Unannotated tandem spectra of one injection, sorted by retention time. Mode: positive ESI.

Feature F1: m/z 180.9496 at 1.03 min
88.938:60 97.966:65 101.002:999 101.026:128 101.999:181 102.998:155 109.994:74 112.963:58 113.968:69 134.952:109 136.907:61 139.963:56 140.006:72 140.999:55 141.960:112 144.988:79 159.970:96 162.971:335 163.003:65 169.932:65 174.987:53 178.948:59

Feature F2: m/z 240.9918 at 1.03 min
112.953:65 119.003:55 134.104:65 137.962:100 142.100:87 142.958:78 149.974:90 158.938:82 162.972:999 165.959:65 180.983:327 182.923:73 198.996:113 203.993:84 218.935:82 227.998:65 230.949:94

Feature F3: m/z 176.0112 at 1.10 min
97.993:215 98.991:83 99.985:65 100.077:133 101.001:398 106.999:864 116.002:550 116.969:82 117.000:173 125.011:94 129.991:84 133.029:78 135.041:95 137.000:999 137.996:239 138.950:129 143.981:71 146.004:627 147.005:70 148.002:88 156.961:125 168.965:71

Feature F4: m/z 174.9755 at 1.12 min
97.992:764 99.985:95 106.997:933 107.994:159 108.990:147 116.004:999 117.002:97 117.979:100 119.996:84 120.924:83 125.007:310 125.045:115 127.007:101 136.965:92 137.001:461 137.031:86 140.953:98 146.005:654 146.092:104 155.013:84 156.960:290 158.965:167

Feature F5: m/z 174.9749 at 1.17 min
97.883:57 97.993:479 99.991:61 106.869:75 106.998:654 107.085:66 107.994:67 116.003:999 117.001:64 118.061:76 119.998:74 125.007:169 126.009:76 126.039:65 132.001:83 137.001:297 137.994:87 138.953:99 146.004:793 150.968:62 156.958:270 158.968:99

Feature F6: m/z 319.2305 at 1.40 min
96.070:91 149.940:67 152.990:65 154.028:95 162.971:999 175.155:69 180.983:452 181.977:128 198.988:67 204.004:70 230.995:83 240.985:613 241.987:140 242.983:79 258.998:63 272.861:66 273.098:60 290.226:100 300.884:67 302.225:73 315.163:65 317.209:70

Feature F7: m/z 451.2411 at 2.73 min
107.091:151 119.088:153 145.103:172 167.035:167 185.018:175 230.127:140 249.077:143 251.164:140 256.976:148 263.126:148 296.036:167 347.154:140 354.671:143 355.130:167 361.155:175 373.007:151 391.211:256 393.402:162 394.223:164 413.275:145 449.117:167 449.214:999

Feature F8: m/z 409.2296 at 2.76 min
127.109:157 145.105:109 161.095:162 175.072:172 189.088:172 227.141:174 239.114:119 287.199:133 288.211:159 297.184:122 298.187:125 315.194:524 316.196:122 331.188:265 332.188:177 333.205:302 334.209:138 363.178:153 365.191:215 393.242:124 397.697:111 407.201:999

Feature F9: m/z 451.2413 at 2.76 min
133.098:113 149.093:125 173.096:119 181.060:123 225.084:125 268.131:115 271.033:115 272.953:117 292.195:115 357.202:150 373.200:301 375.212:117 391.212:321 392.210:217 393.223:469 406.186:137 409.190:141 416.705:135 417.229:123 433.213:127 448.222:117 449.212:999

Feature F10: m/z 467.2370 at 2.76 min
127.110:315 218.135:321 268.969:315 277.076:321 285.182:450 293.084:432 293.203:350 309.924:374 309.962:327 335.115:409 345.203:543 346.204:444 349.167:321 368.186:327 385.147:350 389.191:339 390.203:403 391.208:415 399.004:339 407.201:356 449.207:999 465.212:748

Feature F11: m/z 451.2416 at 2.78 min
127.112:130 253.112:85 289.074:85 289.202:92 295.139:84 335.159:92 339.179:142 345.196:113 357.243:88 361.666:84 373.204:180 374.203:232 379.698:91 389.203:84 390.198:110 391.210:340 393.221:361 419.212:87 431.205:109 433.219:92 434.214:106 449.213:999

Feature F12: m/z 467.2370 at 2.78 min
107.085:344 109.065:469 128.072:366 161.996:322 177.107:339 213.093:328 232.932:317 288.134:322 330.171:339 343.187:530 345.204:382 346.196:606 363.211:524 387.890:328 391.207:333 393.210:426 405.215:344 409.216:459 433.236:415 449.211:999 450.217:661 465.208:884

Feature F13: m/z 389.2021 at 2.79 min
121.101:429 127.109:696 147.076:436 169.098:598 193.084:696 221.151:492 223.122:464 285.183:732 297.177:654 297.205:443 313.179:999 315.197:626 321.128:690 324.130:443 331.193:605 333.163:570 333.208:661 334.207:619 335.220:535 368.232:429 372.211:436 387.186:598

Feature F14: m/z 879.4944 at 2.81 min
449.213:171 451.229:999 452.231:220 453.238:88

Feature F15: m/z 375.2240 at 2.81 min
93.069:547 142.067:488 147.079:718 149.054:466 151.078:710 158.091:584 169.101:813 173.094:999 173.130:680 183.111:777 238.152:473 241.125:459 255.052:496 260.170:459 287.201:606 294.111:473 299.162:651 299.983:488 302.214:488 311.151:525 315.192:718 316.214:747

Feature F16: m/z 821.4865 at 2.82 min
375.210:48 389.190:49 391.207:173 392.208:100 393.222:370 394.226:105 395.236:67 433.215:41 435.232:53 449.214:152 451.229:999 452.231:382 453.240:127 467.224:74

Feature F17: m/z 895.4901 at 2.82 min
391.207:48 407.195:66 433.208:51 435.233:52 437.185:50 448.236:57 449.209:192 450.219:118 451.229:999 452.233:317 453.238:161 455.244:44 464.206:60 465.208:302 466.212:130 467.223:729 468.228:258 469.189:50 469.235:131 483.214:60 503.193:58 509.239:43

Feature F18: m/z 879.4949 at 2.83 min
449.214:304 450.218:104 451.229:999 452.232:238 453.237:90 467.222:105

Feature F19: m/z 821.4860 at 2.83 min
375.215:58 378.235:45 389.188:116 391.208:229 392.211:47 393.224:436 394.226:126 395.239:59 407.204:87 408.206:55 409.221:79 409.252:49 435.202:61 435.234:139 436.235:68 449.212:320 450.217:90 451.228:999 452.231:338 453.239:138 467.224:170 468.223:62

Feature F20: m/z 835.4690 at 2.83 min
247.090:75 377.226:77 389.193:112 390.196:109 391.206:207 393.223:192 403.173:86 405.189:91 407.201:408 408.210:100 409.218:271 410.223:80 435.230:109 449.213:542 450.215:213 451.228:999 452.231:340 453.238:179 465.210:170 466.213:112 467.221:444 468.225:87

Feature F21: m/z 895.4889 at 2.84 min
193.113:41 389.187:50 407.205:57 434.220:57 435.229:98 436.241:76 449.212:271 450.214:62 451.228:690 452.232:192 465.207:180 466.209:70 467.222:999 468.230:255 469.192:55 471.249:43 481.241:66 482.278:43

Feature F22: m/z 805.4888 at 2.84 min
375.214:266 376.225:93 377.227:326 378.231:159 389.190:168 391.206:241 393.223:497 394.225:93 395.234:122 407.202:95 409.219:86 423.193:96 433.219:208 435.237:236 448.219:93 449.214:436 450.215:125 451.228:999 452.232:247 453.244:158 465.203:83 468.230:130

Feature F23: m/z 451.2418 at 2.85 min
201.057:43 331.185:41 340.192:44 345.197:45 345.222:55 373.195:42 375.215:74 389.190:94 391.206:139 392.203:99 413.198:55 433.218:50 448.208:40 449.214:999

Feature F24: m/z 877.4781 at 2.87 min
389.192:77 391.203:104 393.222:63 421.218:64 433.217:218 434.213:90 435.236:216 436.229:76 438.255:61 447.196:105 449.213:755 450.220:232 451.229:999 452.232:221 453.208:131 453.237:127 463.191:98 465.207:183 466.211:85 467.224:434 493.239:112 494.255:82

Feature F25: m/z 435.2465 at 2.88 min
161.094:100 170.100:73 231.070:66 231.093:73 232.124:78 264.004:76 279.178:89 318.178:68 332.152:86 334.168:115 339.186:100 357.195:129 373.197:69 375.212:619 376.214:203 377.216:172 378.229:75 389.163:113 418.220:81 427.187:69 432.219:103 433.218:999

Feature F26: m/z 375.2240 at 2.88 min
142.081:237 157.100:272 177.087:290 195.115:314 199.147:332 213.124:297 214.134:342 250.116:276 267.206:283 299.196:688 301.208:290 309.122:234 315.196:849 317.219:513 343.181:405 344.674:244 345.201:768 347.202:279 357.200:479 359.219:265 373.163:269 373.197:999

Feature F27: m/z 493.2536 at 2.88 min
123.076:483 141.131:491 144.090:550 189.093:491 211.113:500 231.127:525 263.119:474 263.161:508 279.122:635 288.194:525 333.172:550 336.226:483 339.197:483 373.193:575 389.189:500 391.213:508 397.720:525 426.681:542 433.214:999 456.260:508 475.271:609 491.225:508

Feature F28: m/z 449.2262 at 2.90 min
157.102:226 253.103:999 285.178:205 287.128:214 315.195:209 329.215:183 345.197:335 359.715:202 361.162:174 363.182:185 364.202:178 373.200:281 379.235:178 380.202:373 387.180:178 389.190:766 391.207:392 397.240:178 425.171:221 431.198:288 432.211:228 447.199:783

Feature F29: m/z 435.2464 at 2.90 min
111.034:50 153.089:55 220.147:48 241.147:49 306.113:49 312.179:49 315.197:92 333.201:66 342.203:49 345.158:51 351.092:49 358.158:46 362.207:59 373.199:174 374.194:65 375.213:211 376.217:90 386.175:46 407.696:49 417.215:47 432.206:68 433.219:999

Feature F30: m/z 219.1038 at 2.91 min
83.087:459 122.036:500 139.063:754 139.117:540 161.077:611 170.032:571 171.023:489 180.102:520 181.081:551 185.137:622 187.077:591 188.090:571 190.074:489 191.070:642 191.099:581 194.104:448 195.082:530 196.960:459 199.072:673 199.093:999 203.062:601 207.107:734

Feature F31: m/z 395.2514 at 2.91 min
109.099:93 127.109:187 135.076:206 143.083:135 147.075:124 159.115:96 171.118:92 173.092:125 189.086:138 271.207:93 299.198:317 300.201:94 301.212:165 315.193:380 317.168:107 317.209:280 333.203:113 334.206:112 363.214:91 375.215:174 376.214:130 393.222:999

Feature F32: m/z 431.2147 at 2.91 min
121.104:398 159.084:457 196.123:575 205.107:405 211.110:601 239.165:601 249.105:490 250.130:398 251.177:477 273.184:562 278.130:548 305.209:522 317.212:405 331.655:424 332.185:424 334.168:483 346.172:398 373.196:999 375.211:490 387.200:424 393.216:424 429.173:483

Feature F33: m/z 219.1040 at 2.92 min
134.953:543 136.049:553 143.083:485 149.032:582 150.050:592 158.056:669 160.059:543 163.031:504 164.074:504 168.099:495 170.020:553 178.940:611 179.087:553 185.042:533 188.044:495 188.094:563 189.101:582 197.106:718 205.095:533 207.070:553 209.091:660 217.103:999

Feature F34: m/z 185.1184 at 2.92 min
98.985:621 105.064:863 119.023:848 121.038:772 123.988:848 127.011:772 127.054:651 130.160:863 140.039:712 141.077:727 141.953:621 142.081:787 142.986:727 145.062:802 151.046:621 153.012:802 156.962:772 157.014:893 161.095:772 163.108:651 175.047:999 181.129:681

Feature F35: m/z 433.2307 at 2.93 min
127.106:117 213.090:153 221.055:92 247.108:87 315.182:155 316.195:177 318.213:144 345.247:88 355.151:145 357.203:272 358.206:117 359.221:148 373.198:198 375.162:88 375.213:342 385.698:92 392.230:91 393.232:160 395.168:160 415.241:119 423.166:88 431.204:999

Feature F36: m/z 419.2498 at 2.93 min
163.110:195 185.136:149 201.128:134 217.098:142 229.108:140 233.161:136 249.068:171 263.163:153 288.141:140 300.225:129 302.128:155 325.652:134 343.185:147 345.163:134 351.171:138 357.204:182 359.216:600 373.194:175 375.216:173 391.169:155 403.203:131 417.223:999

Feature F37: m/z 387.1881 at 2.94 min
93.068:412 127.114:446 145.069:540 151.109:425 158.963:405 169.097:587 170.098:412 179.067:493 194.093:405 219.096:560 221.158:418 263.163:520 286.161:479 299.200:560 313.186:540 320.151:418 348.185:466 351.246:439 357.164:466 358.162:493 359.182:999 385.166:486

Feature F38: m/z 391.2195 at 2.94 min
109.102:124 127.108:138 145.099:152 147.079:134 161.060:106 175.111:104 225.121:108 285.183:157 287.161:138 289.146:141 297.185:127 299.157:105 313.177:168 315.195:246 317.207:98 331.188:216 333.205:150 359.180:214 371.188:105 373.197:130 375.211:233 389.193:999

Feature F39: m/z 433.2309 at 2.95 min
109.098:69 207.133:62 223.137:68 263.161:78 268.150:59 316.132:63 326.149:64 335.148:85 339.177:62 359.219:63 371.181:74 372.187:97 373.196:163 374.200:114 375.213:337 376.219:71 377.204:69 381.243:88 404.673:75 417.224:119 424.218:61 431.202:999

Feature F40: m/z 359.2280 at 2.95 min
100.935:400 105.084:351 109.094:575 146.030:393 173.135:351 180.984:357 226.111:369 230.097:345 236.138:345 240.152:345 250.127:345 254.103:369 259.108:369 279.190:381 283.205:496 285.220:490 299.199:478 301.222:436 315.187:418 321.241:351 357.201:999 357.303:357

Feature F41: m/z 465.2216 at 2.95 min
109.073:473 109.101:592 161.062:421 199.114:427 306.147:427 337.249:519 343.138:434 345.169:631 348.193:434 357.206:729 405.195:611 407.200:565 412.278:526 417.221:756 418.219:532 418.250:559 426.196:434 429.258:552 433.175:500 463.191:999 463.223:855 463.255:828

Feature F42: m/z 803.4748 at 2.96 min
345.199:165 359.212:71 375.211:382 377.228:583 378.230:87 389.193:126 391.206:142 392.212:72 393.221:85 407.200:86 421.216:96 431.200:76 433.218:141 434.221:80 435.231:148 436.233:70 447.202:121 449.211:999 450.217:281 451.224:230 465.211:93 801.435:93

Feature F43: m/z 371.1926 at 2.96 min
143.080:510 145.100:707 147.078:639 157.100:754 161.126:490 164.071:422 167.056:462 197.097:659 212.089:428 225.125:571 227.101:598 285.218:449 295.064:455 313.175:986 317.204:578 319.222:442 333.211:435 343.186:999 354.202:490 355.193:428 357.198:605 360.678:435

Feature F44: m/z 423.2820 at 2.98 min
137.094:280 168.120:284 173.096:332 203.145:327 207.070:288 245.114:284 249.181:284 316.205:267 319.169:267 329.171:474 333.267:276 349.148:267 349.204:500 361.164:371 369.138:284 373.232:379 381.173:293 391.184:508 415.174:288 420.240:594 421.216:999 421.246:676

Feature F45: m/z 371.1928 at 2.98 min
121.103:292 155.079:400 156.082:306 167.102:292 177.121:292 180.078:320 211.136:367 217.116:320 240.106:297 257.147:325 277.142:301 287.198:429 288.169:669 294.104:297 297.132:377 305.203:400 317.208:410 321.241:462 343.190:999 354.202:316 357.203:480 369.165:358

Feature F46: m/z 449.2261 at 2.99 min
149.096:287 159.116:192 251.121:203 283.208:262 297.182:234 303.190:192 315.191:237 329.170:189 331.182:278 345.201:796 351.178:251 371.186:228 375.209:596 380.199:209 387.173:209 389.195:376 390.197:239 405.222:267 431.204:223 434.218:192 447.200:999 447.236:401

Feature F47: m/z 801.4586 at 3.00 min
343.188:119 371.180:173 373.155:103 375.212:505 377.229:134 378.232:109 389.194:450 391.205:307 392.211:104 393.223:111 419.239:181 431.201:329 432.202:118 433.217:357 435.234:335 447.194:207 449.213:999 450.213:312 451.231:172 452.261:115 467.229:108 799.414:164

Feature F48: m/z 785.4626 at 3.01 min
329.164:146 343.186:156 359.218:267 371.179:273 373.195:365 375.213:980 376.220:233 377.229:560 389.190:453 391.206:394 395.238:154 419.240:544 423.258:169 431.202:999 432.206:339 433.217:935 434.224:327 435.232:626 436.238:209 437.251:140 449.211:394 463.200:184

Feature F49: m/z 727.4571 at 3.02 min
288.169:50 343.185:256 344.190:74 345.202:48 357.200:84 359.214:93 371.179:114 373.195:173 374.198:58 375.212:999 376.214:199 377.188:58 377.228:412 378.229:165 379.228:67 389.195:80 391.208:64

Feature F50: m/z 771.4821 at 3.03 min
333.166:82 343.187:102 359.178:84 359.218:182 373.194:143 375.211:792 376.213:352 377.226:269 389.191:98 405.185:85 417.224:176 418.221:83 419.169:97 419.237:999 420.241:155 421.222:144 421.255:190 422.250:94 423.277:118 431.198:131 433.215:219 435.229:142

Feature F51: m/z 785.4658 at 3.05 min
343.185:322 344.190:143 359.214:163 371.180:224 373.199:255 375.211:927 376.215:398 377.229:439 389.188:159 391.205:187 391.246:230 417.218:188 419.238:224 431.202:888 432.206:145 433.217:999 434.222:401 435.234:490 437.241:230 437.274:144 447.190:158 449.212:305

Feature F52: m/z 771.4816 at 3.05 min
319.158:178 329.211:231 345.207:175 357.201:247 359.217:551 371.180:210 373.193:290 375.212:999 376.215:323 377.227:216 415.201:198 416.210:213 417.214:229 418.187:179 419.201:260 419.238:617 420.245:342 421.221:265 431.201:305 433.214:286 434.217:222 435.230:302

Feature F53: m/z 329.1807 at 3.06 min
107.081:476 127.111:333 163.115:295 167.094:305 175.110:314 193.935:305 200.084:295 205.081:438 222.094:300 232.097:285 249.077:295 267.143:305 269.120:324 279.137:281 285.182:785 287.166:519 289.124:314 291.196:309 310.178:362 311.176:566 313.178:599 327.153:999

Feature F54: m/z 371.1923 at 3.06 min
109.067:230 143.081:269 147.116:230 161.137:223 179.091:242 187.108:269 187.174:230 195.131:250 198.132:227 206.062:257 223.160:253 231.091:238 255.125:350 259.166:327 292.910:238 329.173:334 333.259:246 335.144:242 341.173:227 343.186:999 355.188:319 369.170:500

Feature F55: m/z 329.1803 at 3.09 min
93.073:202 109.029:223 127.109:327 133.082:212 133.105:195 142.076:198 145.104:195 157.093:198 158.108:202 159.053:205 175.115:198 185.126:216 187.115:198 191.096:202 243.138:202 257.117:223 280.005:216 285.182:745 296.117:223 311.160:223 313.177:345 327.152:999

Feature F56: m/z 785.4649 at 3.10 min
329.168:267 343.215:207 357.199:430 371.183:354 373.197:422 374.202:248 375.214:747 376.213:505 377.225:285 389.198:540 391.212:263 391.239:333 393.236:244 431.201:687 432.221:219 433.218:999 434.220:412 435.227:277 437.248:244 449.244:236 451.226:201 783.402:294

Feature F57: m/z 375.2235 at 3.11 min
159.078:125 185.095:128 215.104:198 257.151:144 259.164:180 269.142:129 272.175:139 288.169:123 299.198:223 300.209:136 305.169:188 313.175:161 315.195:339 317.209:183 341.167:160 342.171:163 343.187:850 344.193:195 357.201:365 358.207:167 372.182:126 373.197:999

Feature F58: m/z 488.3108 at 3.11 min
100.075:427 107.083:558 184.061:394 218.117:401 218.152:414 245.113:440 248.176:414 253.115:467 293.122:421 304.152:473 311.137:427 329.165:545 374.149:467 409.182:434 410.241:394 413.265:460 456.210:467 469.298:578 470.284:966 481.213:394 485.231:427 486.243:999

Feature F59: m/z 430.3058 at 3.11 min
128.056:293 145.103:323 147.126:338 148.086:452 179.064:283 181.014:338 195.112:278 203.138:283 225.130:338 247.126:303 264.147:323 268.128:278 270.122:313 329.207:999 332.190:323 346.180:283 362.688:283 369.177:452 373.191:671 400.191:303 403.213:283 415.686:388

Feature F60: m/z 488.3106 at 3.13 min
189.159:445 207.140:397 208.111:390 237.161:404 347.213:397 373.199:466 397.189:424 409.142:390 413.261:959 417.225:999 419.235:445 420.734:424 427.238:452 451.212:452 454.206:623 457.734:411 470.289:411 471.309:418 472.243:575 473.256:568 485.238:602 486.248:876

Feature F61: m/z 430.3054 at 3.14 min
165.091:144 213.088:151 215.141:227 225.122:149 265.135:165 275.171:142 281.186:144 315.191:319 325.153:177 329.209:923 330.209:241 339.136:158 342.203:139 359.263:149 371.178:324 371.226:203 372.178:250 373.194:999 379.222:156 393.227:260 394.236:146 395.238:142

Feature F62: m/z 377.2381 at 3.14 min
147.113:62 149.095:69 188.118:62 213.126:69 255.133:66 259.167:57 283.203:78 287.157:53 288.164:54 297.181:75 301.215:50 315.191:101 317.176:58 319.187:86 343.184:90 344.190:77 345.199:57 358.214:63 361.233:69 374.199:62 375.144:62 375.214:999

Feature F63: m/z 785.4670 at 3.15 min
297.185:171 329.212:192 359.214:122 371.182:314 372.189:106 373.195:342 374.196:148 375.211:255 376.210:132 377.227:149 387.176:91 391.234:129 392.215:102 419.166:91 419.233:107 433.219:999 434.219:338 435.269:87 436.234:92 437.247:102 456.207:92 783.415:98

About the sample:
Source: Cyanobacteria
MS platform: maXis
Preparation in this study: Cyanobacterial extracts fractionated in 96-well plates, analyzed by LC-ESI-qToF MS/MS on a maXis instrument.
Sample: method: LC-ESI-qToF MS/MS, maXis
Project: Cyanobacteria
